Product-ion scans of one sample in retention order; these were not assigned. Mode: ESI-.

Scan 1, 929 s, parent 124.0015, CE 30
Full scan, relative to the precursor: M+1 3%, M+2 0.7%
50-100%: 66.3115	71.3134

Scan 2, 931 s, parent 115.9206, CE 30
50-100%: 55.0140	56.0120	57.8977	79.9840	103.9548

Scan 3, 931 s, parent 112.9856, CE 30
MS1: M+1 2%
50-100%: 99.6634

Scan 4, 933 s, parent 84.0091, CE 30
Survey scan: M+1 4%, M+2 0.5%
50-100%: 84.0087
10-50%: 55.1821

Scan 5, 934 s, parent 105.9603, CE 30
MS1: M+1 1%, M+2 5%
50-100%: 56.9094	57.0080	70.4241	75.7091	78.9509	82.7262

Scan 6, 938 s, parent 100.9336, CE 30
50-100%: 51.6068	92.7252	93.8333

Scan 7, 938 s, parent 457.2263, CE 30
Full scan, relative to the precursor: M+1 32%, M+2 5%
50-100%: 115.9207	457.2277
10-50%: 172.9551
0-10%: 100.9338	149.1740

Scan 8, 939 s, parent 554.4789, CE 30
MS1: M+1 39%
50-100%: 67.8299	97.4381
10-50%: 60.0999	67.8338	85.6201	109.6403	112.8776	119.3537	508.4726

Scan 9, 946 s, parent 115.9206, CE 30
50-100%: 50.0623	79.7535	85.7534

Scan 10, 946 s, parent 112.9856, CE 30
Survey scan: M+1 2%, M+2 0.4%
50-100%: 51.6963	53.4721	54.2635	70.3841	77.7565	97.4362

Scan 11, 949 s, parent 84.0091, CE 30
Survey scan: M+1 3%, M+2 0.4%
50-100%: 84.0089
10-50%: 55.0876	59.6275

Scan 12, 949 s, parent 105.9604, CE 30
50-100%: 55.1867	56.8439	67.9155	74.7567	91.7858	97.2708

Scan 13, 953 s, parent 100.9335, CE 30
50-100%: 50.9309	58.8962	92.9992	93.9895

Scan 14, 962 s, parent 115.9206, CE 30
50-100%: 50.8087	53.9558	64.3185	68.9426	84.7320	93.2973	96.6570

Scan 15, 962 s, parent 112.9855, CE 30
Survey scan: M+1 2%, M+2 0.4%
50-100%: 50.8393	51.7826	52.6982	52.8264	54.4056	67.1636	72.0655	78.7877	88.8913	97.5949

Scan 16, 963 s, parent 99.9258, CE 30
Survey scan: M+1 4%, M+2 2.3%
50-100%: 99.9256
0-10%: 56.0624

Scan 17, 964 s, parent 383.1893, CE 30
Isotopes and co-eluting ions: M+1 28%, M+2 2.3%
50-100%: 116.9285	383.1895
10-50%: 99.9257	115.9207
0-10%: 100.9335	371.1921

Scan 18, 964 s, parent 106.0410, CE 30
50-100%: 52.4743	57.6942	68.5379	103.0735

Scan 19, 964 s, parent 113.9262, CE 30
50-100%: 51.7614	55.9326	57.4020	70.6113	97.4394	105.9642

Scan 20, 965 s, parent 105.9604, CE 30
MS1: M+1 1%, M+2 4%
50-100%: 60.3667	64.6601	96.7833	97.4387	102.7549

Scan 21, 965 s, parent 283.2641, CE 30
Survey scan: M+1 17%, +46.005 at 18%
50-100%: 283.2640
10-50%: 67.7797
0-10%: 52.1593	65.3135	66.4834	73.3925	97.4412	98.0104	101.7342	118.4201

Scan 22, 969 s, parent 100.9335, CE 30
50-100%: 50.2486	53.1659	59.3059	75.6224	97.2399

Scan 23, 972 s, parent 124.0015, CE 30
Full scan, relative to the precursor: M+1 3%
50-100%: 70.6861	77.5143	92.9423

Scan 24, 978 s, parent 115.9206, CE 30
50-100%: 51.7202	62.8117	66.5868	71.2199	90.8826	91.7020	93.1175	103.0680

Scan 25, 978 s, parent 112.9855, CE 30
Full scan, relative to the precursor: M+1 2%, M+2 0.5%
50-100%: 61.9898	64.6314	83.7373

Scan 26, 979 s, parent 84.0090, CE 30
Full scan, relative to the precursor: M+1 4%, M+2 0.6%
50-100%: 70.4783	84.0089

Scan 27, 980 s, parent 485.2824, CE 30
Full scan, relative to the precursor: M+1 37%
50-100%: 485.2822
0-10%: 53.9224

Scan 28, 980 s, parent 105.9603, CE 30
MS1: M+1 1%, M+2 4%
50-100%: 67.9233	72.9501	72.9546	73.0260	76.9583	79.9888	80.9046	83.0416	85.0707	97.0513

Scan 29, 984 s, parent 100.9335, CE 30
50-100%: 54.9615	81.2074

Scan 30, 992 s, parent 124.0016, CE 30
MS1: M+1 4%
50-100%: 50.0584	56.5224	59.9830	69.1558	82.6176	84.7908	95.5464	100.8593

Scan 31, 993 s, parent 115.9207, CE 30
50-100%: 69.8728	112.3722
10-50%: 69.2096

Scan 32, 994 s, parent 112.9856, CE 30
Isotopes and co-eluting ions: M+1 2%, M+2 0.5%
50-100%: 52.1576	54.5776	59.5564

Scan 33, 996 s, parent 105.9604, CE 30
50-100%: 57.9241	59.3393	71.9185

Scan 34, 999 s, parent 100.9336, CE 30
50-100%: 78.6232	80.8988	97.4395

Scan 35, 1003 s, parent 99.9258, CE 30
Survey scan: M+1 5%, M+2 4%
50-100%: 99.9257
0-10%: 59.0569	69.9863	72.9932

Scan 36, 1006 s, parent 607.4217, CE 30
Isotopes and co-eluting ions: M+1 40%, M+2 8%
50-100%: 57.7215	70.6107	80.5884	82.1265	128.5533	180.0070	260.3974	340.9475	474.4359

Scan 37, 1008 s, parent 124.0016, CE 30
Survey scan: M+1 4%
50-100%: 73.7572	76.4109	88.2662	114.2125

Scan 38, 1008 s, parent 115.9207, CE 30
50-100%: 51.7589	57.3192	59.3365	59.5519	73.6527	78.9250	81.5502	82.4970

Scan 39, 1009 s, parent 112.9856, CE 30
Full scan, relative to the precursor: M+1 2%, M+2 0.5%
50-100%: 64.8087	68.7147	75.0918	87.2611

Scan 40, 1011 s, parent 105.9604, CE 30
50-100%: 52.1577	53.6999	64.1661	78.2248	84.3111

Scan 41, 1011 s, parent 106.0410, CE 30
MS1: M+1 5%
50-100%: 51.7664	62.9744	68.3140	84.5983	94.6159

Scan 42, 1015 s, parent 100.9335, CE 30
50-100%: 61.3435	86.8353

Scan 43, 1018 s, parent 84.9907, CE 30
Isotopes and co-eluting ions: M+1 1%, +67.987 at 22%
50-100%: 59.3128	69.6718	70.4429	83.4073

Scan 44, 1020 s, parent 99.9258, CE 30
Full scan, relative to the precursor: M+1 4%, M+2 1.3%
50-100%: 99.9257
0-10%: 83.2919	87.9737

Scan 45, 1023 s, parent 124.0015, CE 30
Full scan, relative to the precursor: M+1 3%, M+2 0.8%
50-100%: 52.7008	59.4681	75.5617	76.3699	97.5172	114.8566

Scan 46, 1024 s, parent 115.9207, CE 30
50-100%: 61.5453	63.9167

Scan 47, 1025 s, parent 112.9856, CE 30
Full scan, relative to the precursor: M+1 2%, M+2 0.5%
50-100%: 69.8719	69.8754	83.3837	86.0788

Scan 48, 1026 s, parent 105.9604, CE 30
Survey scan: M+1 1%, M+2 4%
50-100%: 68.2099	97.4380
10-50%: 53.2903	68.2060	81.5661	100.7292

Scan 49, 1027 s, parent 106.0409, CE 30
50-100%: 54.9154	66.0551

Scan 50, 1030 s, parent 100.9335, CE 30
50-100%: 59.9584

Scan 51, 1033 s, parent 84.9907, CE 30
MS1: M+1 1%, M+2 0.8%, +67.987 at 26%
50-100%: 51.1343	62.2009	70.4421	71.2167

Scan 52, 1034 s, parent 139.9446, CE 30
50-100%: 59.2322	62.1519	72.3769	117.8491

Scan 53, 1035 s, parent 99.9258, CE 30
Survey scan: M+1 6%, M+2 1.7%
50-100%: 99.9258
0-10%: 69.9873

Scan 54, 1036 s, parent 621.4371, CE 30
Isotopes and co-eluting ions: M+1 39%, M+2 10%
50-100%: 132.9066	267.0306	445.0367	621.4418

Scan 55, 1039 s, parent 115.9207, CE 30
50-100%: 50.4021	57.1569	58.5505	65.8559	73.1441	74.9804	76.9246	83.3478	95.8801	96.7453

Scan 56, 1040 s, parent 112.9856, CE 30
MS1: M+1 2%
50-100%: 77.8650

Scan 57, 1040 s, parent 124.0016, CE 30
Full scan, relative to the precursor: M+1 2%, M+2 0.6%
50-100%: 61.2006	76.0493	92.1573	94.5509	94.8888	102.1547

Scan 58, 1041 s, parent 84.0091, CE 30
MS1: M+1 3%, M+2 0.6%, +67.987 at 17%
50-100%: 60.2838	65.6864	70.4757

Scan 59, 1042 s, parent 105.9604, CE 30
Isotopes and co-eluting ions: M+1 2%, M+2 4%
50-100%: 52.6339	65.5658	71.1824

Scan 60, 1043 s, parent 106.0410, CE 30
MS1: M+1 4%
50-100%: 73.4169	79.7185	87.5385	90.2825

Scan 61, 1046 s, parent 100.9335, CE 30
50-100%: 55.8224	69.2925	84.2999	90.1314

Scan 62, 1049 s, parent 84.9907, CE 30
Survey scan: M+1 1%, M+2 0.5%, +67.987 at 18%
50-100%: 70.4401	80.8720

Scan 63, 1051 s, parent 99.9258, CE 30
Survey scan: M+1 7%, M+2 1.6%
50-100%: 99.9257
0-10%: 69.9878

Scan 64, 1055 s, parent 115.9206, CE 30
50-100%: 59.5053	79.4545	90.9649	101.3385	103.0113	113.3586

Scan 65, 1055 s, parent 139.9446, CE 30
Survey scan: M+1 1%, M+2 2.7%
50-100%: 51.2138	52.6851	109.5638	114.2908	131.5885

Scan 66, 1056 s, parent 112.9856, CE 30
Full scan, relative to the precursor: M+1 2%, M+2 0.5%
50-100%: 52.1613	53.1673	65.0931	65.7598	74.7147	97.0521	105.5257	108.5265

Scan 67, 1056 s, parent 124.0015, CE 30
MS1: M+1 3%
50-100%: 50.1246	53.5052	55.2341	63.0628	79.0926	97.4388	112.2380

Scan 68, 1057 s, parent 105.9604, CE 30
50-100%: 54.0997	67.5032	70.1819	71.4414	73.7523	88.4508

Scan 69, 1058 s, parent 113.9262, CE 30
50-100%: 63.0870	63.2398	67.5701	88.6048	92.4066	102.9014

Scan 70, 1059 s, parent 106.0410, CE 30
50-100%: 62.9436	72.3588	90.9157

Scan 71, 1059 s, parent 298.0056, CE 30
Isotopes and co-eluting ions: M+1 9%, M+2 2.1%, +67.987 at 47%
50-100%: 56.9957	145.9834
10-50%: 80.0115	87.0502	124.0016	189.9729	191.0075
0-10%: 187.9341

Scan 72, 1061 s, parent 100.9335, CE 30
50-100%: 54.0786	67.1688	67.8496	93.3667

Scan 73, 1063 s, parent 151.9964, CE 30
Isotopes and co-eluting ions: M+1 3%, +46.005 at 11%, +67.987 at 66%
50-100%: 70.2566	84.9905
10-50%: 50.3258	61.3058	84.5378	92.1235	114.9185

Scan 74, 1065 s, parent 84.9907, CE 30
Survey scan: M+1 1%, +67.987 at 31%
50-100%: 51.8372	70.4409	82.2107

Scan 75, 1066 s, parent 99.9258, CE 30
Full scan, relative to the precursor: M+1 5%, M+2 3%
50-100%: 99.9257
0-10%: 54.9610	69.9879

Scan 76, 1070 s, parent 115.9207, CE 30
50-100%: 53.0010	59.1035	72.8724	88.2590	93.6343	109.8340

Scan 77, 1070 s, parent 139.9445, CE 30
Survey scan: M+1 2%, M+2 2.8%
50-100%: 99.9260
10-50%: 60.0833	110.0618	116.0057

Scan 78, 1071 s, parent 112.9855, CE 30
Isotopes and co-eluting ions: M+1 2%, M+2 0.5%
50-100%: 74.2682

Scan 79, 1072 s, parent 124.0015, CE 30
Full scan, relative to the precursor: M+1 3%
50-100%: 60.3436	97.4408

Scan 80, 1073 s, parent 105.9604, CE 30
50-100%: 55.3248	59.1712	67.2923	99.4349	101.8429

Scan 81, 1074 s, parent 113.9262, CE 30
50-100%: 50.9103	54.0833	57.1470	64.9428	97.4375	103.3273

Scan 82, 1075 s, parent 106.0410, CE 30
50-100%: 62.1903	66.1407	88.9587	94.5052	97.4380	98.1374

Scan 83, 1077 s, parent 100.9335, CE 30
50-100%: 50.4432	59.3005	67.0313

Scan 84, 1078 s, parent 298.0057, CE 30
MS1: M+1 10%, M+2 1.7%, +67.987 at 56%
50-100%: 56.9957	124.0014	145.9834
10-50%: 80.0116	167.9907	189.9736	204.9572	207.9827	212.9910	245.9777

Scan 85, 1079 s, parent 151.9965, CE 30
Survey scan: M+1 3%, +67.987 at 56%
50-100%: 84.9906
10-50%: 62.9559	73.0908	135.8977

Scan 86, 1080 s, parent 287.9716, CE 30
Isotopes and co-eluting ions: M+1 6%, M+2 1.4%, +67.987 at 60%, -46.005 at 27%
50-100%: 84.9907
10-50%: 151.9964
0-10%: 112.9855	152.9792

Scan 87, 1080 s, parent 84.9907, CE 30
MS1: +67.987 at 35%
50-100%: 51.5138	54.6171	56.0728	60.5151	63.5148	64.0328	70.2357	75.6532	77.7090

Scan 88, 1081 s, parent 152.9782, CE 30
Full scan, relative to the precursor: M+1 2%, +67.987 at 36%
50-100%: 70.0188	84.2825	98.3836	103.0026	138.2362	146.9882

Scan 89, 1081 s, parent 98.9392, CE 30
50-100%: 98.9391
0-10%: 57.0346	82.9542

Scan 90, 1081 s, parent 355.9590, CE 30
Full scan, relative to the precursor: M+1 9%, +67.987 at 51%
50-100%: 84.9907
10-50%: 112.9857	151.9966	152.9785	220.9652
0-10%: 219.9846

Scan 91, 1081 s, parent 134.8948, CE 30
50-100%: 134.8946
10-50%: 57.2590	58.8437	70.6011	70.6078	107.4858

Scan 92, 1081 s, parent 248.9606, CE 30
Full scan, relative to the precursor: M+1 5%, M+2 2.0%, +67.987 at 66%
50-100%: 112.9856

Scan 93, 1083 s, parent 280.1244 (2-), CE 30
50-100%: 96.9600	280.1243
0-10%: 76.9590	463.2886	464.2918

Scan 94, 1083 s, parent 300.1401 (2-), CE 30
50-100%: 300.1417
10-50%: 96.9599	187.9418	231.9315
0-10%: 96.9220	99.9255	104.9538	115.9205	143.9518	175.9415

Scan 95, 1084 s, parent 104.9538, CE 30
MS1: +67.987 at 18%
50-100%: 54.0582	55.3710	57.8165	59.8308	78.2655	82.2623

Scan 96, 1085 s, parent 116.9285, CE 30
50-100%: 68.5558
10-50%: 51.0419	52.1590	61.5912	67.6043	72.1400	74.2276	83.9989	86.6886	97.4418

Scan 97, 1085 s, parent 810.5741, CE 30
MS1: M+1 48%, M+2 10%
50-100%: 78.9590	241.0117	810.5741
10-50%: 67.9018	96.9694	259.0227
0-10%: 67.8978	90.0644	96.9598	772.8159

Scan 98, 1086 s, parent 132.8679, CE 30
50-100%: 68.1781	68.1821	97.4366	97.4430
10-50%: 51.0521	53.8182	93.3516	94.7445	113.6738	117.2695

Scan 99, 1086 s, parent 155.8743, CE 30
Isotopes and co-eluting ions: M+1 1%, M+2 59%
50-100%: 57.9757	155.8755
0-10%: 59.9616

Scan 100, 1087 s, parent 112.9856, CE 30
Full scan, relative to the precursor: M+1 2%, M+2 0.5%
50-100%: 70.4048	88.2048	91.5714	97.4407

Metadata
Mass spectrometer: Thermo Scientific Q Exactive Plus
MassIVE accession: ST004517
